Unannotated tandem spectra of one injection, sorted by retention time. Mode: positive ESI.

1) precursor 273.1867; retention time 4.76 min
273.1881; 1000
271.2826; 90
254.2572; 160
245.1938; 77
242.2428; 117
241.2297; 113
230.2182; 115
225.1363; 79
213.1621; 105
173.1139; 141
165.1583; 160
137.0894; 109
117.0504; 51
106.0500; 128
97.0661; 184

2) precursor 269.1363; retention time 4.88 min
269.1372; 1000
267.1487; 74
252.2116; 129
251.1982; 249
247.2207; 140
233.1951; 163
223.2151; 171
211.1968; 146
191.1709; 140
184.1435; 97
157.1016; 163
153.1288; 120
150.1369; 129
109.0999; 129

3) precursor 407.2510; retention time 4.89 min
407.2523; 1000
405.1877; 41
391.2323; 56
390.2401; 116
389.2410; 293
359.0826; 45
355.2379; 45
350.9751; 42
343.1802; 37
342.1715; 39
327.2012; 38
251.1696; 65
201.0198; 37
173.1315; 52
143.1100; 91
139.0518; 75
121.0396; 127
96.0470; 43

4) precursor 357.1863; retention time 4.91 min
357.1851; 1000
355.2856; 42
355.2434; 84
341.2379; 43
337.2552; 38
319.2355; 61
313.2075; 49
311.1887; 32
298.2065; 35
296.2023; 37
275.1661; 41
268.1944; 51
255.2504; 88
254.2489; 640
239.1662; 45
213.1581; 72
207.0967; 43
187.1122; 38

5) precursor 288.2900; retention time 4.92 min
288.2864; 1000
241.2356; 147
215.1786; 106
132.0550; 94
112.9929; 114
97.0632; 208

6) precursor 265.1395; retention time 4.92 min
265.1412; 1000
263.2383; 87
249.1486; 91
247.2365; 55
229.1855; 155
191.1030; 128
150.1074; 30

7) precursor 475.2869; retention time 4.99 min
475.2918; 1000
473.3120; 118
473.2387; 210
458.2755; 109
437.2140; 136
389.2616; 121
303.1583; 167
281.1867; 156
229.1505; 136
207.1350; 114
191.1411; 141
184.0726; 121
181.1565; 109
164.1189; 127
137.1318; 208
118.0961; 205
109.0982; 112
88.0717; 123

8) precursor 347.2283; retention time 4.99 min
347.2269; 1000
345.2029; 102
330.2697; 83
330.2174; 124
311.2663; 90
308.1336; 77
305.2621; 105
288.2093; 109
287.1984; 324
257.0773; 82
251.1013; 114
227.2008; 82
207.1845; 112
180.1438; 115
178.1669; 83
161.1005; 78
152.1597; 77
133.0979; 110

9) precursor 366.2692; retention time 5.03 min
366.2700; 1000
348.2524; 255
320.2711; 28
307.2330; 27
298.2167; 24
281.1766; 26
239.1819; 27
231.2109; 29
230.1382; 32
210.1035; 34
198.1129; 36
163.1454; 29
156.0769; 275
123.1151; 27
121.1071; 38
110.0710; 225
102.0579; 24
93.0423; 23

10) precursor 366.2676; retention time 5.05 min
366.2700; 1000
349.2536; 151
348.2505; 802
319.1497; 80
315.1849; 67
293.1793; 75
280.1938; 78
243.0994; 86
212.1393; 69
210.1142; 110
208.1721; 98
173.0839; 66
171.1335; 69
169.1001; 83
156.0749; 206
151.1008; 77
151.0753; 69
110.0678; 161

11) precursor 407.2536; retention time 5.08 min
407.2549; 1000
390.2699; 41
389.2436; 125
377.2089; 37
372.2307; 60
367.1625; 42
298.0879; 37
270.2107; 47
229.1638; 41
222.9853; 47
197.0469; 47
169.0815; 43
162.1348; 43
153.0872; 52
139.0532; 45
131.0935; 51
121.0999; 51
121.0404; 70

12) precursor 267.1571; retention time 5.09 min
267.1550; 1000
265.3336; 26
249.1633; 90
232.1760; 41
227.1980; 85
208.1069; 77
207.1794; 73
195.1735; 77
191.1815; 53
163.0744; 77
144.0922; 115

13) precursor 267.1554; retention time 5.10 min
267.1533; 1000
251.2325; 302
251.1669; 206
251.0904; 171
209.1132; 432
187.1457; 141
135.1163; 261
113.0594; 292

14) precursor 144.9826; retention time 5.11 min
144.9811; 743
131.9628; 107
121.9678; 1000

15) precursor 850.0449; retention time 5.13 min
850.0532; 311
809.0139; 125
808.0023; 1000
784.0118; 60
676.9890; 58
675.9752; 98
607.1718; 58
563.9792; 73
431.9619; 56
383.2433; 67
319.9400; 111
317.0574; 69
307.1625; 75
281.1684; 58
245.9347; 61
230.9308; 56
227.9282; 65
139.0482; 79

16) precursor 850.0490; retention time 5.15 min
850.0399; 494
808.0064; 1000
696.0007; 100
693.9795; 76
675.9694; 167
655.9764; 132
543.9470; 81
493.2260; 95
447.2262; 71
377.1336; 108
360.3046; 83
339.1232; 83
300.1330; 72
280.2812; 82
245.1450; 75
239.0415; 80
228.9120; 206
175.9862; 151

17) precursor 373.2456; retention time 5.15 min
373.2512; 533
371.2453; 126
356.2509; 141
314.2168; 199
313.2116; 1000
311.2165; 141
299.1942; 139
293.2012; 129
268.2582; 285
225.1607; 141
213.1438; 156
187.1328; 139
159.0802; 148
150.0608; 146
147.0816; 154
129.0554; 295
118.0519; 191
115.0578; 178

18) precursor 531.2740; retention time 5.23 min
531.2697; 334
529.4016; 38
529.3174; 71
484.2663; 38
414.2498; 68
411.1956; 76
397.1989; 96
263.1283; 138
261.1087; 57
247.1333; 61
237.1657; 73
177.1287; 48
177.0896; 91
133.0627; 61
122.0666; 40
120.0895; 123
119.0849; 1000
118.0850; 74

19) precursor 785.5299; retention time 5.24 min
783.4517; 10
438.1950; 26
437.1848; 26
373.3296; 35
372.3280; 209
371.3251; 865
286.2752; 13
270.2734; 21
269.2668; 161
268.2624; 1000

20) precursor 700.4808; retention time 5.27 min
698.4628; 95
697.4584; 94
639.3937; 81
637.2719; 74
630.4727; 80
509.1993; 101
393.3175; 137
382.1929; 77
359.1779; 92
300.0586; 73
286.2771; 573
283.2004; 73
275.2032; 87
269.2639; 180
268.2666; 1000
248.1561; 74
179.1442; 82
125.0952; 95

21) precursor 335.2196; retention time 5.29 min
335.2175; 1000
318.1817; 48
317.2106; 57
313.1616; 42
297.2483; 23
293.9336; 25
291.2244; 53
277.2160; 62
262.0555; 17
233.0895; 31
195.0716; 45
151.0739; 62
122.0751; 23
109.0586; 39
105.0309; 52
95.0859; 66

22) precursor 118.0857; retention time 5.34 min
118.0858; 1000
99.0487; 161

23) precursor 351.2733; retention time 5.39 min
349.2197; 505
336.2712; 886
335.2507; 980
334.2377; 742
331.2191; 886
313.2159; 536
311.1392; 464
303.1186; 598
291.2420; 1000
291.1593; 505
238.1120; 588
231.2134; 959
227.1686; 650
165.1287; 711
150.1377; 516
125.0941; 567
107.0809; 443
98.0913; 516

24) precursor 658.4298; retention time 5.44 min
346.3230; 30
345.3193; 191
344.3161; 1000
343.1326; 11
337.1049; 20
327.3096; 48
326.3062; 133
310.3030; 11
309.2959; 59
308.2950; 273
306.2804; 13
291.2738; 14
288.2682; 17
278.2869; 50
242.2492; 15
225.2202; 16

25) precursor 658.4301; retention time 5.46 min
514.2905; 50
472.2550; 48
458.2172; 43
419.2386; 44
404.2345; 45
345.3165; 239
344.3157; 1000
343.1328; 51
337.1059; 159
327.3015; 65
326.3060; 128
309.3024; 129
308.2947; 371
290.2876; 53
233.1730; 41
192.1072; 42
183.1165; 41
155.0085; 47

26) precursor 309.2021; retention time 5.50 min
309.2038; 1000
307.1897; 65
307.1532; 51
293.2138; 487
293.1737; 55
293.1517; 69
292.1942; 63
291.1969; 101
281.0963; 65
271.1084; 87
269.2514; 55
268.0934; 41
265.2061; 82
222.1685; 58
163.0705; 79
133.1055; 102
119.0872; 70
83.0519; 81

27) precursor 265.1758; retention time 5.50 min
265.1794; 1000
249.1801; 205
247.2405; 76
247.0230; 163
209.1165; 105
168.0815; 141
123.0782; 166
121.0944; 232
95.0834; 39

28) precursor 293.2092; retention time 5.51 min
293.2070; 1000
291.2020; 106
275.1974; 69
265.1284; 53
257.1992; 68
235.1357; 102
232.1802; 44
221.1108; 92
122.1333; 21

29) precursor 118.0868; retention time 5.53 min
118.0849; 1000
98.9496; 126

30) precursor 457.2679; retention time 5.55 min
457.2655; 1000
455.2999; 83
454.2513; 65
441.2674; 77
439.2549; 166
379.2794; 65
312.1664; 84
309.2537; 86
259.2208; 88
252.0288; 82
231.1543; 73
230.0987; 107
227.1205; 75
167.0659; 83
122.0481; 112
121.0380; 149
116.0483; 84
109.1000; 97

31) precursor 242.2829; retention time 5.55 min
242.2864; 1000
225.1442; 89
223.2030; 28
206.9276; 117
197.1868; 154
196.1289; 115
189.1558; 139
187.1643; 104
95.0859; 160

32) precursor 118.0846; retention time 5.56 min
118.0855; 1000
98.9501; 124

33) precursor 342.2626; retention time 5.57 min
342.2597; 1000
340.3624; 189
340.2856; 322
340.2484; 309
307.2684; 216
295.1520; 173
277.2206; 226
246.1616; 246
240.2352; 279
237.2294; 289
221.0805; 186
207.1339; 173
205.0858; 199
161.1355; 179
147.0898; 279
111.0799; 226
106.0491; 462
88.0368; 302

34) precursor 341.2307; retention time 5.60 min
339.2565; 1000
339.2165; 155
325.2722; 171
321.2616; 169
300.0750; 69
296.2819; 81
289.1268; 74
280.2567; 88
280.2267; 90
277.2162; 114
276.1626; 129
259.2004; 52
243.1194; 95
225.1879; 114
181.1166; 112
169.1928; 152
155.1058; 162
88.0378; 152

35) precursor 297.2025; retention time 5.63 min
297.1997; 1000
295.2165; 184
279.2292; 174
278.2169; 164
257.2425; 682
242.1505; 157
237.2179; 167
225.1121; 203
220.9874; 216
201.1284; 220
195.1420; 138
193.1214; 138
185.1127; 161
167.1456; 252
158.1280; 272
135.0774; 157
109.0971; 193
106.0717; 193

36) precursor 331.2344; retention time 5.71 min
331.2375; 163
329.2573; 30
329.1946; 22
287.2643; 22
272.2061; 249
271.2037; 1000
265.1424; 18
253.2106; 43
252.2092; 18
241.2218; 21
238.2271; 21
237.2096; 20
225.0488; 18
199.1655; 18
143.1093; 26
139.1105; 22
125.1269; 38
109.0994; 25

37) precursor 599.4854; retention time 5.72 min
583.4973; 254
546.3688; 250
539.4044; 224
499.4132; 331
355.1486; 228
339.2887; 515
331.2342; 776
308.2145; 268
305.1943; 254
296.1942; 235
292.2454; 555
291.2458; 1000
291.1964; 511
271.2026; 471
193.1256; 268
171.1320; 243
155.1102; 309
87.0574; 298

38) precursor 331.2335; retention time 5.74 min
329.2603; 834
314.2511; 177
313.2326; 252
295.2355; 185
275.2000; 193
275.0254; 260
272.2016; 705
271.1988; 1000
255.2425; 331
237.2174; 575
221.2148; 232
219.2124; 256
213.9691; 236
207.1242; 185
181.1550; 181
149.0583; 413
122.1100; 287
90.0531; 252

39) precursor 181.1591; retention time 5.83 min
163.1495; 1000

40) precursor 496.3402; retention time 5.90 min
496.3336; 1000
494.3253; 252
493.3017; 207
493.2630; 192
479.2984; 189
440.1559; 168
385.2299; 150
381.1929; 147
351.1663; 160
315.2747; 152
313.2667; 194
304.2359; 192
236.1417; 160
191.0706; 194
184.0763; 475
133.1000; 273
110.0718; 147
105.0675; 171

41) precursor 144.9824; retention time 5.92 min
144.9810; 1000
131.9627; 47
124.0360; 19
122.9691; 133
121.9644; 602
103.9547; 155
100.0744; 27

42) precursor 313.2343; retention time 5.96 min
313.2339; 1000
297.2864; 73
296.2943; 83
296.2508; 125
295.2297; 40
291.1037; 50
282.2869; 44
277.2040; 23
271.1707; 83
269.2616; 48
210.1128; 24
209.1604; 87
177.1285; 69
170.1035; 49
165.9069; 24
136.1175; 126
133.0855; 65
99.0447; 173

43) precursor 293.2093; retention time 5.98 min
293.2076; 1000
291.1992; 59
277.2330; 40
277.2143; 35
275.2010; 28
251.9760; 41
247.1779; 66
246.1796; 53
223.0899; 49
219.1688; 37
195.1469; 46
191.1621; 47
181.1215; 47
151.1019; 40
150.0222; 87
110.0999; 43
99.0421; 72
91.0517; 66

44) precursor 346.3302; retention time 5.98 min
346.3274; 1000
344.3163; 162
329.2942; 197
329.2460; 113
328.3191; 113
317.2892; 139
287.1280; 229
285.2375; 117
285.2183; 143
265.2510; 158
255.0767; 139
227.1744; 136
202.0805; 106
164.0767; 115
163.0770; 167
151.0772; 149
127.0823; 134
125.0958; 147

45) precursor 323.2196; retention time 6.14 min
323.2172; 1000
321.2395; 221
321.1769; 58
321.1361; 37
305.2756; 54
298.1153; 37
290.1831; 37
245.2235; 49
209.1866; 55
199.1384; 66
171.0063; 47
164.9820; 32
161.1315; 34
157.1007; 41
115.0879; 77
93.0678; 14

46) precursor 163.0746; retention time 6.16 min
163.0765; 1000
105.0333; 518

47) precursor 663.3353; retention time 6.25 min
663.3364; 1000
661.4546; 9
661.4100; 20
660.4423; 9
583.4501; 13
563.3934; 8
561.3837; 13
559.3778; 8
544.3930; 30
543.3873; 83
363.2375; 13
357.1819; 9
309.1360; 14
282.1642; 7
239.0919; 14
237.0669; 8
221.1368; 7
217.1206; 7

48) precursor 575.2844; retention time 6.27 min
575.2861; 511
573.4277; 313
573.3452; 288
496.3907; 528
495.3904; 1000
495.3103; 262
431.2130; 279
354.1707; 279
353.1902; 288
336.1227; 271
293.1652; 403
268.1807; 331
232.1486; 275
219.1063; 305
188.1021; 322
177.1101; 292
169.0868; 275
133.0882; 343

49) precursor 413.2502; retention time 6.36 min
413.2526; 1000
411.0997; 60
399.2773; 47
389.0327; 36
377.2667; 80
368.3509; 30
359.1555; 38
355.2744; 34
297.1863; 39
296.2760; 61
285.2126; 35
270.2549; 29
269.2438; 65
252.2333; 30
251.2402; 33
184.1302; 37
163.0770; 48
125.1004; 37

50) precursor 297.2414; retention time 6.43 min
297.2389; 1000
295.2176; 143
280.2314; 316
279.2279; 609
251.2329; 368
234.2325; 77
223.1987; 81
215.1783; 85
184.1406; 209
183.1363; 986
179.1742; 76
169.1592; 153
135.1177; 126
121.0996; 80
111.1182; 96
99.0767; 83
97.0990; 98
97.0632; 75

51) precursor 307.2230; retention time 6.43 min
307.2208; 1000
305.3055; 120
305.2380; 58
265.2663; 124
263.1355; 87
250.1834; 75
245.1519; 86
241.0074; 52
237.1630; 80
189.1259; 26
189.0816; 68
149.0229; 75
137.1268; 94
133.0678; 150
99.0822; 108

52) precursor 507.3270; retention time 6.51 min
507.3293; 1000
491.3617; 22
491.2178; 24
487.3489; 36
430.3116; 23
420.3057; 22
364.2064; 22
323.1386; 26
277.0974; 26
243.1253; 28
241.1594; 22
221.1398; 22
206.1667; 22
169.1234; 25
167.1014; 28
150.1045; 24
99.0792; 27
89.0606; 25

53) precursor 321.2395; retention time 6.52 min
321.2385; 1000
319.2218; 236
303.7512; 6
303.2236; 19
302.1978; 13
299.1353; 49
285.2336; 19
281.1260; 22
277.2040; 24
247.1744; 19
233.0521; 24
211.2060; 28
179.1557; 16
137.1305; 21
113.0958; 36
107.0822; 20

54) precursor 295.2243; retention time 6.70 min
293.2048; 1000
279.2329; 343
255.2233; 490
251.2322; 573
248.2137; 343
243.2172; 399
235.2406; 357
217.1966; 518
215.1792; 427
213.1875; 490
205.0814; 455
197.1540; 427
183.1754; 315
179.0704; 490
150.1242; 413
137.0955; 420
121.0987; 427
93.0705; 510

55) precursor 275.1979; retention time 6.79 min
251.0632; 820
241.1941; 681
235.1680; 666
219.2142; 1000
195.1415; 973
181.1217; 736
179.1315; 250
173.1247; 681
163.1107; 625
147.1214; 958
141.1592; 292
135.0993; 250

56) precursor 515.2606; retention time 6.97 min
515.2629; 1000
513.3560; 604
436.3689; 112
435.3700; 234
398.2764; 26
397.2727; 42
387.2605; 22
347.2549; 39
289.1734; 25
249.1507; 33
242.2495; 25
239.1488; 68
205.1636; 24
197.1138; 25
190.0471; 22
177.1115; 41
166.0871; 21
133.0835; 28

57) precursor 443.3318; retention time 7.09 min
443.3357; 1000
441.3392; 48
441.3015; 54
383.3309; 105
298.2864; 93
254.2504; 51
251.0856; 48
246.1947; 53
214.1671; 55
214.1093; 52
205.1922; 63
190.9384; 70
189.1642; 68
184.0749; 62
176.1506; 62
112.0907; 53
109.0677; 50
91.0576; 59

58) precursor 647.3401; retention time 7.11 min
647.3406; 1000
645.4152; 20
568.4459; 23
567.4403; 56
529.3981; 16
528.3917; 18
527.3918; 108
371.2281; 22
347.2538; 40
342.3065; 16
336.2962; 20
335.2512; 17
331.1594; 17
329.3045; 18
323.2469; 27
251.1176; 21
195.0621; 22
133.0970; 29

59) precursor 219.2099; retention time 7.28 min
219.2074; 1000
202.9609; 79
163.1453; 154
121.0985; 106
109.0986; 109
107.0877; 116
97.0971; 89
91.0487; 47

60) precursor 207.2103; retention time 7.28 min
207.2084; 892
180.1672; 34
161.0939; 124
151.1501; 115
125.1280; 122
124.1146; 103
123.1148; 115
111.1206; 303
109.1006; 252
97.1046; 413
95.0840; 1000

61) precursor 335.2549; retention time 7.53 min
335.2541; 1000
333.2942; 106
333.2354; 40
333.2015; 63
333.1689; 190
329.9291; 16
326.2249; 13
293.2472; 36
291.1878; 48
269.2191; 38
267.2374; 47
242.1638; 41
223.0368; 55
207.0772; 48
175.1524; 63
167.0346; 16
149.0230; 92

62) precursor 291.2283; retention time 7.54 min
291.2326; 1000
275.1950; 115
275.1291; 147
234.8433; 52
231.2040; 74
209.1824; 24
203.1777; 91
189.1743; 104
173.1337; 74
167.1098; 102
161.0541; 165
149.1360; 288
147.0639; 113
137.1254; 95
101.0580; 117
96.9659; 56
95.0846; 316

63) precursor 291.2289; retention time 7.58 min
289.2346; 1000
289.2083; 420
289.1750; 579
273.2580; 398
229.1998; 500
198.1130; 398
176.1560; 625
171.1312; 693
163.1103; 659

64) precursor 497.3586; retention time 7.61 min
497.3600; 1000
495.3665; 132
495.3283; 83
494.3800; 29
440.3307; 31
439.3577; 43
439.3131; 48
437.3310; 33
382.2824; 38
381.2750; 255
292.2133; 31
283.2627; 28
269.2238; 28
225.2172; 27
225.1093; 32
189.1653; 52
173.1379; 33
113.0569; 31

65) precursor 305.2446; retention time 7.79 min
305.2424; 1000
303.1747; 29
247.1230; 31
207.1261; 41
173.1284; 42
135.1149; 26
107.0660; 48
89.0579; 38

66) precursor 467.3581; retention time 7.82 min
467.3553; 646
465.3168; 494
465.2613; 13
427.3169; 25
426.1275; 11
409.3316; 51
408.3287; 267
407.3259; 1000
391.3248; 15
313.2794; 35
309.1170; 17
239.2305; 11
193.1320; 13
185.8966; 12
183.1199; 13
157.0979; 12
153.0496; 15
137.1274; 21

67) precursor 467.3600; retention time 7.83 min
467.3597; 583
465.3188; 411
449.2697; 15
421.4290; 19
410.3483; 35
409.3371; 73
408.3280; 195
407.9077; 15
407.3275; 1000
391.3388; 18
333.2383; 18
313.2737; 17
269.2410; 15
231.1841; 22
195.1020; 19
187.1523; 33
185.0913; 17
173.1291; 17

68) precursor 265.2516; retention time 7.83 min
265.2479; 1000
247.2377; 135
231.1465; 78
205.1102; 41
203.1393; 85
181.1662; 62
178.1660; 88
163.1501; 151
135.1117; 84
111.1192; 96
97.1005; 64

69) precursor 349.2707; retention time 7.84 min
349.2684; 1000
347.2588; 102
347.1769; 79
347.1104; 22
328.1890; 28
313.2579; 18
308.2646; 29
292.1524; 34
292.1305; 18
283.8589; 15
258.2531; 17
249.2230; 22
189.1643; 30
125.0621; 18
120.0798; 31
109.1088; 38
97.1016; 29

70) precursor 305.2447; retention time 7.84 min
305.2402; 1000
289.1664; 63
243.2110; 66
217.1507; 71
195.0985; 65
167.0993; 45

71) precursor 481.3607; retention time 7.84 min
481.3633; 1000
479.3318; 226
442.1356; 28
441.1274; 72
439.1296; 53
419.3674; 23
400.3404; 35
257.1542; 21
227.2301; 26
181.0840; 25
172.1171; 43
165.0587; 34
138.1053; 22
131.0727; 22
121.1003; 27
116.0522; 22
98.0948; 28
85.0307; 28

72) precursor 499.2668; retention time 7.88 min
499.2669; 1000
497.3613; 245
497.2664; 20
496.3962; 22
496.3602; 34
458.3224; 15
457.1210; 22
423.2926; 36
382.2826; 50
381.2776; 44
284.2688; 19
283.2318; 18
255.1163; 19
225.1512; 14
191.1295; 14
165.0916; 19
109.0993; 15
102.0920; 16

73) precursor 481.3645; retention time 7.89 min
481.3619; 1000
479.3352; 174
478.3661; 38
463.4048; 29
463.3339; 54
410.3110; 20
343.2504; 24
335.1783; 23
313.2819; 24
310.3093; 20
293.1981; 22
246.2137; 21
207.1012; 19
180.1032; 25
177.1248; 21
137.1312; 26
119.0885; 37
89.0635; 31

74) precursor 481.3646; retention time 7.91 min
481.3636; 1000
479.3755; 57
479.3306; 226
478.3572; 56
462.3224; 32
423.3152; 30
409.2924; 32
397.3233; 25
340.1363; 25
335.1420; 32
270.2439; 34
267.2460; 28
266.2460; 26
229.1517; 38
213.1449; 28
210.1853; 28
163.1483; 30
99.0405; 56

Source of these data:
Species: Homo sapiens
Acquired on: maXis
Preparation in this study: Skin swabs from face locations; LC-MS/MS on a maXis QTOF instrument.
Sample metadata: time: day 14, 88 hours after use; treatment: Colgate facial cleanser; material: facial skin swab
Data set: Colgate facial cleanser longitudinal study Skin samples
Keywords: Facial cleanser, skin, temporal
Repository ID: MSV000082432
